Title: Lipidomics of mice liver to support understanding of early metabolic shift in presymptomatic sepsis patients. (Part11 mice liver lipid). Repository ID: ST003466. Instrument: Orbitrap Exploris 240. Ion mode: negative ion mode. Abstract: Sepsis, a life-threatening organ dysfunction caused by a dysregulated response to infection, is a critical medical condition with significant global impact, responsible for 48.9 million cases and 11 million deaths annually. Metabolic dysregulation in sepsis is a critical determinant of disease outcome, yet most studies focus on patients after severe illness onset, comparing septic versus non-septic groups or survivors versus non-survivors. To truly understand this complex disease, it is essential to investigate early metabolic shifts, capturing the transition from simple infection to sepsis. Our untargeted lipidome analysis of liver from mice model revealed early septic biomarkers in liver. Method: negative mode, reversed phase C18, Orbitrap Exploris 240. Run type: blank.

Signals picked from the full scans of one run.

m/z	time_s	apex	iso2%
704.026	310	3.3e4	-
297.003	310	2.6e4	-
370.886	314	3.9e4	-
557.816	315	3.2e4	-
420.841	315	3.5e4	-
482.809	315	3.0e4	-
842.732	317	4.1e4	-
526.849	317	3.2e4	-
842.794	317	2.8e4	-
779.116	317	5.2e4	-
530.867	317	3.7e4	-
878.033	317	3.4e4	-
880.030	317	3.1e4	-
781.114	318	5.8e4	-
857.131	318	5.4e4	-
806.133	318	4.8e4	54
327.921	318	4.8e4	-
780.116	318	4.7e4	-
650.803	318	3.2e4	-
496.103	318	2.9e4	-
346.881	318	2.6e4	-
313.968	319	4.6e4	-
284.950	319	2.6e4	-
225.798	320	6.5e4	-
227.795	320	5.8e4	-
512.166	320	5.0e4	-
274.960	320	4.7e4	-
367.906	320	4.2e4	-
416.074	320	4.1e4	-
227.894	320	4.0e4	-
299.919	320	3.3e4	-
273.827	320	3.2e4	-
271.921	320	3.2e4	-
205.988	320	3.1e4	-
306.909	320	2.9e4	-
279.857	320	2.7e4	-
347.020	320	2.6e4	-
482.869	321	2.8e4	-
201.802	322	3.4e4	-
388.875	322	3.0e4	-
